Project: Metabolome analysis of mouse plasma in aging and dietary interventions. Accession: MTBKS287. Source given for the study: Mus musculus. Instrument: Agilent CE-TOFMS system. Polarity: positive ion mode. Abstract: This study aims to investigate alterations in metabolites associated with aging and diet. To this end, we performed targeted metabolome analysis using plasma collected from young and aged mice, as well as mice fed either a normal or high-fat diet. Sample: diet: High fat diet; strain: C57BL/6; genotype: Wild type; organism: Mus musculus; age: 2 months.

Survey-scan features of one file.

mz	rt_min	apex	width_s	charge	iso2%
66.544	16.36	5.2e3	5	-	-
487.358	16.36	3.1e3	57	-	-
385.290	16.37	2.6e3	15	1	-
51.106	16.37	2.4e3	183	-	-
83.149	16.38	2.5e3	5	-	-
165.007	16.39	2.8e3	11	-	-
162.995	16.40	3.5e3	9	-	-
67.417	16.43	2.4e3	11	-	-
107.069	16.44	3.5e3	7	-	-
66.540	16.45	4.9e3	5	-	-
125.039	16.45	2.9e3	79	-	-
65.939	16.46	9.3e3	9	-	-
66.596	16.46	4.4e3	5	-	-
93.053	16.46	4.1e3	8	-	-
66.808	16.46	3.8e3	7	-	-
66.723	16.47	4.0e3	8	-	-
66.874	16.47	3.4e3	9	-	-
152.053	16.53	6.9e3	7	-	-
116.991	16.55	5.0e3	6	-	-
67.536	16.55	2.3e3	9	-	-
169.058	16.56	4.9e3	6	-	-
217.045	16.56	2.6e3	5	-	-
130.051	16.57	3.9e3	7	-	-
66.620	16.59	4.4e3	3	-	-
66.822	16.59	3.6e3	3	-	-
66.926	16.59	3.2e3	5	-	-
101.009	16.60	2.5e3	12	-	-
311.254	16.62	3.8e3	3	-	-
67.025	16.63	3.2e3	7	-	-
66.460	16.64	5.3e3	7	-	-
107.069	16.64	3.2e3	5	-	-
65.991	16.65	8.8e3	5	-	-
66.024	16.65	8.7e3	5	-	-
66.851	16.67	3.6e3	6	-	-
138.053	16.68	3.7e3	6	-	-
70.068	16.68	2.8e3	10	-	-
67.455	16.68	2.4e3	9	-	-
67.209	16.69	3.0e3	7	-	-
116.996	16.70	5.7e3	23	-	-
65.958	16.72	9.6e3	5	-	-
487.358	16.73	2.8e3	11	-	-
87.082	16.73	2.8e3	101	-	-
413.323	16.76	3.4e3	29	-	-
68.071	16.76	2.9e3	5	-	-
163.987	16.77	2.8e3	7	-	-
67.181	16.78	3.1e3	6	-	-
67.200	16.78	3.1e3	4	-	-
64.019	16.78	3.1e3	12	-	-
163.992	16.78	3.0e3	13	-	-
137.032	16.78	2.5e3	45	-	-
203.078	16.79	2.9e3	35	-	-
97.202	16.79	2.3e3	4	-	-
129.032	16.80	1.0e4	11	-	-
165.008	16.80	2.6e3	6	-	-
67.389	16.80	2.5e3	5	-	-
55.037	16.82	1.0e4	3	-	-
107.069	16.82	3.6e3	14	-	-
65.996	16.83	8.8e3	5	-	-
355.280	16.83	6.3e3	23	-	-
67.446	16.83	2.4e3	5	-	-
67.025	16.84	3.1e3	7	-	-
66.418	16.85	5.7e3	5	-	-
267.228	16.85	2.5e3	9	-	-
104.071	16.86	6.0e3	6	-	-
93.050	16.86	4.2e3	31	-	-
83.149	16.87	2.8e3	44	-	-
297.238	16.88	2.7e3	8	1	-
311.254	16.89	4.5e3	33	-	-
68.020	16.90	3.9e3	36	-	-
162.078	16.92	5.2e3	5	-	-
165.009	16.93	2.7e3	5	-	-
101.009	16.94	3.2e3	21	-	-
64.020	16.94	2.4e3	9	-	-
241.035	16.95	6.3e3	7	1	-
162.995	16.95	4.0e3	48	-	-
129.033	16.97	1.0e4	9	-	-
385.290	16.98	2.5e3	5	-	-
385.297	16.99	2.5e3	32	-	-
137.046	17.02	1.4e4	6	-	-
65.874	17.02	1.1e4	6	-	-
65.939	17.04	9.5e3	6	-	-
66.653	17.04	4.5e3	4	-	-
64.017	17.04	3.0e3	29	-	-
487.366	17.04	2.7e3	5	-	-
67.503	17.04	2.3e3	11	-	-
355.287	17.05	5.0e3	4	-	-
66.747	17.05	4.0e3	7	-	-
177.105	17.06	5.4e3	5	-	-
413.330	17.07	3.0e3	6	-	-
487.358	17.07	2.8e3	15	-	-
297.238	17.08	2.5e3	7	-	-
162.990	17.09	3.2e3	9	-	-
165.007	17.09	2.7e3	6	-	-
101.013	17.09	2.4e3	4	-	-
311.260	17.10	4.0e3	11	-	-
116.996	17.12	4.8e3	5	-	-
167.087	17.13	1.4e4	7	1	-
66.493	17.13	5.0e3	5	-	-
68.023	17.13	3.9e3	15	-	-
182.032	17.13	3.1e3	19	-	-
66.229	17.14	8.6e3	5	-	-
97.172	17.14	3.8e3	52	-	-
101.009	17.14	2.6e3	43	-	-
84.962	17.14	2.5e3	63	-	-
251.073	17.16	2.8e3	98	-	-
183.211	17.16	2.4e3	19	-	-
97.202	17.16	2.3e3	11	-	-
66.028	17.17	8.8e3	5	-	-
66.917	17.17	3.2e3	5	-	-
147.042	17.18	7.8e3	33	-	-
67.327	17.22	2.5e3	5	-	-
67.427	17.22	2.5e3	6	-	-
147.047	17.23	7.0e3	11	-	-
376.234	17.23	6.8e3	7	-	-
288.262	17.24	6.0e3	51	-	-
165.015	17.25	2.7e3	22	-	-
67.304	17.26	2.7e3	7	-	-
137.032	17.26	2.7e3	42	-	-
223.107	17.26	2.4e3	9	-	-
487.365	17.27	3.1e3	3	-	-
101.012	17.27	2.7e3	7	-	-
107.072	17.28	3.6e3	52	-	-
116.996	17.29	5.0e3	13	-	-
68.022	17.30	4.0e3	9	-	-
65.986	17.32	8.5e3	5	-	-
93.053	17.32	4.5e3	35	-	-
66.314	17.33	6.6e3	8	-	-
311.260	17.34	4.4e3	13	-	-
66.181	17.36	1.3e4	11	-	-
66.879	17.37	3.3e3	5	-	-
311.254	17.39	4.0e3	17	-	-
203.078	17.39	3.0e3	17	-	-
67.385	17.40	2.5e3	6	-	-
129.029	17.42	1.1e4	8	-	-
257.148	17.42	5.7e3	5	-	-
140.071	17.42	5.6e3	8	-	-
274.169	17.42	4.6e3	7	1	-
66.888	17.42	3.3e3	3	-	-
182.038	17.42	2.7e3	7	-	-
55.037	17.46	1.0e4	8	-	-
67.026	17.47	3.2e3	3	-	-
147.041	17.48	7.3e3	11	-	-
66.804	17.48	3.8e3	7	-	-
66.460	17.49	5.3e3	5	-	-
125.043	17.49	2.4e3	9	-	-
311.260	17.50	4.2e3	7	-	-
487.358	17.50	2.9e3	25	-	-
385.291	17.50	2.5e3	8	-	-
162.995	17.53	3.8e3	5	-	-
182.033	17.53	2.9e3	11	-	-
67.247	17.53	2.8e3	6	-	-
183.210	17.53	2.4e3	21	-	-
66.540	17.56	5.0e3	5	-	-
67.385	17.56	2.4e3	7	-	-
165.008	17.56	2.3e3	6	-	-
355.281	17.57	5.9e3	45	-	-
101.012	17.57	2.5e3	5	-	-
116.996	17.58	5.5e3	23	-	-
429.319	17.58	2.5e3	148	-	-
201.117	17.58	2.4e3	12	-	-
129.033	17.59	1.1e4	15	-	-
66.700	17.62	4.1e3	5	-	-
311.254	17.63	4.3e3	15	-	-
66.328	17.64	6.4e3	6	-	-
66.417	17.64	5.9e3	5	-	-
66.168	17.66	1.3e4	4	-	-
147.046	17.68	7.0e3	19	-	-
68.998	17.68	6.0e3	453	-	-
68.067	17.68	2.5e3	6	-	-
55.037	17.70	1.1e4	9	-	-
153.035	17.70	7.7e3	911	-	-
219.054	17.70	4.8e3	139	-	-
83.149	17.70	2.6e3	20	-	-
135.028	17.72	3.8e3	118	-	-
66.888	17.72	3.6e3	9	-	-
162.990	17.73	3.8e3	11	-	-
165.007	17.73	2.8e3	9	-	-
203.078	17.74	2.7e3	18	-	-
297.245	17.75	3.0e3	113	-	-
93.050	17.77	4.3e3	17	-	-
385.291	17.77	2.5e3	7	-	-
67.138	17.78	4.2e3	5	-	-
66.907	17.78	3.5e3	8	-	-
67.332	17.78	2.5e3	5	-	-
66.160	17.80	1.3e4	12	-	-
147.041	17.80	7.7e3	13	-	-
107.069	17.80	3.7e3	9	-	-
66.818	17.80	3.4e3	6	-	-
100.076	17.80	3.0e3	597	-	-
182.084	17.82	3.3e3	5	-	-
66.253	17.83	7.5e3	7	-	-
134.044	17.83	6.7e3	7	-	-
66.028	17.84	8.8e3	10	-	-
66.870	17.84	3.6e3	11	-	-
64.016	17.85	2.7e3	12	-	-
66.024	17.87	8.7e3	5	-	-
288.262	17.87	5.2e3	5	-	-
69.055	17.88	8.1e3	11	-	-
65.902	17.92	1.0e4	4	-	-
66.380	17.92	6.2e3	3	-	-
97.172	17.92	4.9e3	47	-	-
93.050	17.92	4.0e3	7	-	-
487.365	17.92	2.8e3	14	-	-
66.314	17.93	6.7e3	4	-	-
107.072	17.95	3.2e3	18	-	-
116.996	17.96	5.2e3	9	-	-
66.639	17.96	4.5e3	5	-	-
152.047	17.96	3.7e3	241	-	-
101.012	17.96	2.7e3	14	-	-
66.945	17.97	3.3e3	5	-	-
66.028	17.99	8.4e3	10	-	-
427.099	17.99	4.3e3	8	-	-
68.022	17.99	3.8e3	6	-	-
66.159	18.00	1.3e4	5	-	-
66.521	18.00	5.1e3	7	-	-
182.032	18.00	3.1e3	5	-	-
251.080	18.02	2.4e3	4	-	-
67.427	18.03	2.5e3	7	-	-
355.280	18.04	5.5e3	5	-	-
51.106	18.04	2.4e3	92	-	-
66.427	18.05	5.7e3	8	-	-
93.052	18.05	4.0e3	23	-	-
147.041	18.06	7.8e3	8	-	-
413.330	18.06	3.1e3	5	-	-
65.724	18.07	1.4e4	5	-	-
129.032	18.07	1.1e4	59	-	-
182.037	18.08	2.7e3	12	-	-
251.073	18.09	2.7e3	65	-	-
67.261	18.10	2.7e3	3	-	-
67.181	18.13	3.1e3	7	-	-
413.323	18.14	3.8e3	98	-	-
162.995	18.14	3.4e3	5	-	-
107.069	18.15	3.4e3	4	-	-
165.008	18.15	2.4e3	6	-	-
66.160	18.16	1.2e4	5	-	-
66.799	18.16	3.7e3	5	-	-
116.996	18.17	5.1e3	9	-	-
65.855	18.18	1.1e4	5	-	-
162.990	18.18	3.6e3	10	-	-
125.039	18.18	3.0e3	151	-	-
66.286	18.19	7.7e3	9	-	-
55.037	18.23	1.0e4	9	-	-
66.568	18.23	4.7e3	7	-	-
66.549	18.24	5.0e3	5	-	-
197.229	18.25	2.3e3	59	-	-
107.072	18.26	3.4e3	39	-	-
68.071	18.27	2.5e3	7	-	-
66.775	18.29	3.9e3	5	-	-
147.046	18.30	7.0e3	11	-	-
385.297	18.30	2.4e3	15	-	-
65.841	18.32	1.1e4	5	-	-
67.181	18.32	3.2e3	8	-	-
487.365	18.33	3.0e3	15	-	-
311.254	18.35	4.5e3	23	-	-
166.065	18.36	2.4e3	11	-	-
65.864	18.37	1.1e4	5	-	-
165.014	18.38	2.4e3	8	-	-
66.253	18.39	7.8e3	3	-	-
116.996	18.42	4.8e3	14	-	-
162.995	18.42	4.1e3	27	-	-
93.053	18.42	3.6e3	12	-	-
67.025	18.42	3.2e3	7	-	-
487.358	18.42	3.2e3	27	-	-
66.653	18.45	4.4e3	6	-	-
65.668	18.46	1.6e4	8	-	-
204.031	18.47	3.1e3	8	-	-
93.050	18.48	3.8e3	11	-	-
66.803	18.49	3.7e3	9	-	-
183.216	18.49	2.5e3	7	-	-
65.991	18.50	9.0e3	5	-	-
413.330	18.50	3.2e3	8	-	-
67.370	18.53	2.3e3	7	-	-
55.037	18.54	9.8e3	6	-	-
93.053	18.54	3.8e3	5	-	-
66.160	18.56	1.3e4	29	-	-
355.280	18.56	6.3e3	83	-	-
66.587	18.56	4.7e3	7	-	-
66.667	18.56	4.3e3	6	-	-
66.596	18.57	4.7e3	6	-	-
311.260	18.57	4.0e3	5	-	-
385.290	18.57	2.6e3	17	-	-
83.149	18.57	2.4e3	26	-	-
97.202	18.57	2.4e3	4	-	-
311.254	18.58	4.4e3	17	-	-
66.959	18.58	3.1e3	9	-	-
101.009	18.58	2.4e3	18	-	-
205.080	18.60	2.7e3	9	-	-
67.175	18.62	3.4e3	7	-	-
67.351	18.62	2.6e3	4	-	-
66.343	18.63	6.5e3	7	-	-
93.050	18.63	4.2e3	7	-	-
65.893	18.64	1.1e4	7	-	-
132.066	18.64	7.4e3	7	-	-
68.023	18.67	3.9e3	5	-	-
66.926	18.67	3.3e3	5	-	-
183.211	18.70	2.5e3	25	-	-
311.260	18.72	4.1e3	7	-	-
297.238	18.72	2.7e3	13	-	-
66.230	18.73	8.6e3	3	-	-
65.967	18.74	9.2e3	7	-	-
129.029	18.75	1.1e4	5	-	-
55.037	18.75	9.9e3	11	-	-
64.979	18.76	2.5e3	5	-	-
68.018	18.78	4.0e3	5	-	-
68.072	18.79	2.4e3	7	-	-
116.986	18.80	4.4e3	11	-	-
117.010	18.80	2.8e3	11	-	-
67.295	18.80	2.6e3	8	-	-
487.365	18.82	3.1e3	3	-	-
165.008	18.82	3.0e3	27	-	-
307.086	18.83	3.2e3	7	2	-
68.021	18.84	4.1e3	15	-	-
101.009	18.84	2.5e3	3	-	-
66.634	18.85	4.2e3	4	-	-
66.818	18.85	3.8e3	5	-	-
66.790	18.85	3.7e3	6	-	-
297.244	18.85	2.7e3	17	-	-
129.033	18.86	1.0e4	17	-	-
66.709	18.86	3.9e3	4	-	-
66.686	18.87	4.2e3	7	-	-
66.512	18.88	5.1e3	6	-	-
487.357	18.88	2.8e3	4	-	-
66.474	18.89	5.2e3	5	-	-
66.733	18.90	3.9e3	6	-	-
182.046	18.92	4.2e3	14	-	-
162.990	18.92	4.0e3	32	-	-
165.014	18.92	2.4e3	8	-	-
219.054	18.93	4.5e3	67	-	-
311.260	18.93	4.3e3	7	-	-
66.700	18.93	4.1e3	4	-	-
67.026	18.93	3.2e3	17	-	-
67.275	18.93	2.7e3	4	-	-
93.053	18.94	4.1e3	7	-	-
65.836	18.96	1.1e4	8	-	-
67.304	18.97	2.7e3	7	-	-
66.230	18.99	9.7e3	13	-	-
66.686	18.99	4.3e3	5	-	-
93.050	19.00	3.9e3	5	-	-
67.313	19.03	2.6e3	6	-	-
66.342	19.04	6.2e3	7	-	-
66.535	19.04	4.9e3	5	-	-
64.020	19.04	2.9e3	6	-	-
67.498	19.04	2.3e3	6	-	-
129.029	19.05	1.1e4	8	-	-
413.330	19.05	2.9e3	7	-	-
219.097	19.06	3.0e3	6	-	-
66.681	19.07	4.3e3	7	-	-
267.234	19.07	2.3e3	43	-	-
66.766	19.08	3.9e3	8	-	-
487.366	19.09	2.9e3	6	-	-
68.071	19.10	3.0e3	5	-	-
101.009	19.12	2.4e3	12	-	-
116.996	19.13	5.0e3	20	-	-
135.028	19.13	4.1e3	72	-	-
67.294	19.14	2.6e3	5	-	-
162.995	19.15	3.8e3	16	-	-
67.162	19.15	3.4e3	5	-	-
64.956	19.15	2.3e3	4	-	-
129.029	19.17	1.1e4	3	-	-
68.021	19.17	4.4e3	21	-	-
297.245	19.19	2.6e3	15	-	-
65.991	19.22	9.0e3	7	-	-
165.008	19.23	2.5e3	7	-	-
129.033	19.24	1.1e4	12	-	-
385.290	19.24	2.4e3	13	-	-
55.037	19.27	1.0e4	8	-	-
311.254	19.27	4.8e3	41	-	-
116.996	19.28	5.0e3	4	-	-
182.044	19.28	2.9e3	11	-	-
487.365	19.28	2.9e3	7	-	-
97.173	19.29	3.6e3	4	-	-
67.204	19.29	3.0e3	7	-	-
64.020	19.29	2.5e3	16	-	-
107.072	19.32	3.5e3	35	-	-
87.081	19.32	2.8e3	102	-	-
311.260	19.33	4.1e3	5	-	-
67.162	19.33	3.5e3	6	-	-
162.990	19.35	4.1e3	12	-	-
97.169	19.36	3.7e3	7	-	-
162.995	19.36	3.6e3	19	-	-
66.024	19.38	8.4e3	5	-	-
67.002	19.38	3.2e3	5	-	-
67.025	19.40	3.0e3	7	-	-
66.160	19.42	1.3e4	8	-	-
66.672	19.42	4.2e3	8	-	-
223.107	19.42	2.5e3	17	-	-
101.009	19.43	2.6e3	7	-	-
55.037	19.45	9.9e3	4	-	-
183.215	19.45	2.3e3	13	-	-
116.996	19.46	5.0e3	9	-	-
66.606	19.47	4.5e3	8	-	-
93.053	19.47	3.8e3	9	-	-
65.958	19.48	9.3e3	7	-	-
67.365	19.49	2.4e3	5	-	-
107.069	19.50	3.4e3	4	-	-
97.169	19.55	6.5e3	6	-	-
97.202	19.55	3.8e3	6	-	-
125.039	19.55	2.9e3	20	-	-
67.323	19.55	2.6e3	5	-	-
66.686	19.57	4.3e3	7	-	-
